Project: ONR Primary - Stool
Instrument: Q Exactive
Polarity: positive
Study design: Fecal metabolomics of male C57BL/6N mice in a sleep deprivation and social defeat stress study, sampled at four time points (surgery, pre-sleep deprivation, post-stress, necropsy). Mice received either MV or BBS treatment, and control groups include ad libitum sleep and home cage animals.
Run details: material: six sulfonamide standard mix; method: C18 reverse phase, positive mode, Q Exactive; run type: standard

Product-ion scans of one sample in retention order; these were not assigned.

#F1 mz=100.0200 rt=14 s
idx          Ion m/z      Abund
1            82.014       999
2            59.941       974
3            58.998       896
4            77.009       592
5            58.933       460
6            88.004       266
7            57.935       219
8            58.954       174
9            59.931       133
10           89.001       125
11           95.019       119
12           75.936       100
13           97.009       97
14           93.946       46

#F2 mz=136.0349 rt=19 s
idx          Ion m/z      Abund
1            122.019      999
2            113.019      349
3            136.035      239
4            84.960       165
5            76.933       163
6            99.003       160
7            117.959      145
8            75.936       108
9            97.008       100
10           94.944       87
11           56.965       45
12           93.946       31
13           116.962      29
14           111.023      24

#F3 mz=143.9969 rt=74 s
idx          Ion m/z      Abund
1            84.960       999
2            122.019      503
3            120.024      354
4            102.970      131
5            97.008       127
6            78.997       42
7            120.981      30
8            102.013      29

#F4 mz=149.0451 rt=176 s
idx          Ion m/z      Abund
1            130.967      999
2            125.961      807
3            107.950      797
4            149.045      785
5            89.940       343
6            130.029      328
7            122.019      257
8            97.008       228
9            53.044       146
10           61.025       141

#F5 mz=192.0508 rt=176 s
idx          Ion m/z      Abund
1            169.035      999
2            151.024      227
3            168.055      198
4            170.035      162
5            169.052      143
6            151.042      90
7            171.032      57
8            150.046      49
9            133.065      43
10           167.055      27
11           171.015      27
12           168.985      26
13           152.023      23

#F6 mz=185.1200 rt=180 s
idx          Ion m/z      Abund
1            84.960       999
2            143.997      117
3            102.970      105
4            162.007      94
5            125.986      44
6            163.117      26
7            84.884       23
8            128.051      23
9            102.106      20

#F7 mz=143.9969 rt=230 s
idx          Ion m/z      Abund
1            122.019      999
2            84.960       638
3            120.024      518
4            97.008       204
5            79.018       105
6            102.970      81
7            78.997       80
8            60.958       61
9            121.966      55
10           102.013      41
11           60.987       35
12           88.023       30
13           120.981      28

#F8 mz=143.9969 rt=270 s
idx          Ion m/z      Abund
1            122.019      999
2            84.960       496
3            120.024      405
4            79.018       380
5            97.008       172
6            121.966      156
7            88.023       139
8            60.958       94
9            70.013       84
10           102.970      68
11           78.997       58
12           56.965       46
13           104.009      45
14           60.987       36

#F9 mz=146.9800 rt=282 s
idx          Ion m/z      Abund
1            123.964      999
2            124.015      592
3            64.928       191
4            122.019      155
5            105.954      63
6            64.955       50
7            123.023      49
8            105.070      42
9            128.951      37
10           91.055       36
11           104.919      30
12           89.882       30

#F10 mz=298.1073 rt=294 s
idx          Ion m/z      Abund
1            298.107      999
2            232.929      104
3            281.935      51
4            210.874      44
5            65.013       39

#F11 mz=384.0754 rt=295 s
idx          Ion m/z      Abund
1            384.075      999
2            316.086      437
3            346.097      179
4            328.085      153
5            310.074      97
6            334.097      80
7            205.948      45
8            355.803      42
9            333.108      41

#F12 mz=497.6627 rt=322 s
idx          Ion m/z      Abund
1            341.098      999
2            268.097      372
3            257.935      57
4            105.931      54
5            359.678      52
6            188.019      51

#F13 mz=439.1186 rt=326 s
idx          Ion m/z      Abund
1            398.091      999
2            316.086      267
3            416.102      240
4            276.090      142
5            370.060      94
6            399.095      87
7            258.080      80
8            334.096      42
9            298.075      38
10           342.064      27
11           328.086      26
12           336.038      24

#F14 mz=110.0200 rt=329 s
idx          Ion m/z      Abund
1            87.004       999
2            77.999       165
3            96.009       78
4            69.070       43
5            88.004       26
6            72.937       24
7            90.948       23

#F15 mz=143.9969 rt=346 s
idx          Ion m/z      Abund
1            122.019      999
2            121.966      881
3            84.960       577
4            79.018       228
5            120.024      219
6            62.929       215
7            60.958       144
8            97.008       124
9            88.023       103
10           102.970      83
11           103.956      68
12           120.965      59
13           78.997       29
14           70.013       29

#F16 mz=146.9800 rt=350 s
idx          Ion m/z      Abund
1            123.964      999
2            124.015      267
3            64.928       260
4            105.954      67
5            122.019      28
6            123.022      28
7            102.989      26
8            119.085      22

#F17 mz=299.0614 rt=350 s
idx          Ion m/z      Abund
1            299.061      999
2            281.052      136
3            283.030      86
4            185.130      40
5            112.959      34
6            61.091       29

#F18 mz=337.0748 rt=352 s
idx          Ion m/z      Abund
1            337.075      999
2            299.061      22
3            250.260      9
4            116.844      9

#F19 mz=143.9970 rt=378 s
idx          Ion m/z      Abund
1            79.018       999
2            121.966      994
3            122.019      492
4            88.023       398
5            84.960       328
6            70.013       240
7            62.929       151
8            60.958       132
9            120.023      114
10           56.965       106
11           103.956      77
12           120.965      61
13           102.970      43
14           97.008       28

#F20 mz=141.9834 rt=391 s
idx          Ion m/z      Abund
1            118.967      999
2            79.018       854
3            88.023       305
4            113.964      208
5            59.931       195
6            60.958       172
7            72.937       158
8            58.961       157
9            70.013       150
10           75.100       132
11           120.024      73
12           56.965       72
13           90.948       60
14           116.972      51

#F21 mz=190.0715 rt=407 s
idx          Ion m/z      Abund
1            149.023      999
2            167.055      390
3            169.035      163
4            149.043      138
5            121.028      70
6            151.024      60
7            150.027      52
8            168.057      23

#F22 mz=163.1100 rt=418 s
idx          Ion m/z      Abund
1            113.964      999
2            163.112      708
3            100.025      430
4            72.937       295
5            131.974      263
6            123.080      182
7            118.035      166
8            90.948       130
9            140.972      50
10           82.014       48
11           105.070      44
12           121.065      40
13           135.117      37
14           135.080      34

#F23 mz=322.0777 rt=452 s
idx          Ion m/z      Abund
1            299.061      999
2            283.030      155
3            281.051      108
4            300.062      103
5            266.999      33

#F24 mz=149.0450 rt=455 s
idx          Ion m/z      Abund
1            121.028      999
2            107.060      432
3            108.044      223
4            77.991       178
5            105.034      167
6            53.954       140

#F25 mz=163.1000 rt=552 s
idx          Ion m/z      Abund
1            113.964      999
2            163.098      619
3            131.974      449
4            72.937       311
5            90.948       155
6            122.071      84
7            71.930       55
8            108.959      21
9            99.948       21

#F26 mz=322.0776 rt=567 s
idx          Ion m/z      Abund
1            299.061      999
2            283.029      193
3            281.051      125
4            300.063      109
5            267.000      44
6            299.095      39
7            273.951      26
8            307.851      24
9            97.939       23
10           211.832      22
11           299.847      21

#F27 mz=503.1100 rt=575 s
idx          Ion m/z      Abund
1            299.061      999
2            167.056      427
3            91.057       237
4            149.045      219
5            73.047       151
6            344.976      149
7            281.050      123
8            283.031      114
9            300.062      107
10           415.037      84
11           359.029      65
12           239.096      64
13           221.086      25

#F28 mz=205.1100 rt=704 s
idx          Ion m/z      Abund
1            113.964      999
2            131.974      379
3            163.098      176
4            205.109      173
5            154.990      96
6            72.937       86
7            162.103      34
8            164.082      31
9            177.114      26
10           90.948       21

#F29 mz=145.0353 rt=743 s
idx          Ion m/z      Abund
1            122.019      999
2            84.960       270
3            121.966      208
4            97.008       80
5            102.970      44
6            104.009      33
7            62.929       32
8            126.955      24
9            78.997       23

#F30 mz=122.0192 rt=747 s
idx          Ion m/z      Abund
1            122.019      999
2            97.008       241
3            84.960       124
4            78.997       61
5            99.003       53
6            62.929       38
7            104.008      32
8            60.987       22
9            102.970      14
10           116.966      10
11           56.965       9
12           93.069       8
13           120.024      7
14           79.018       7
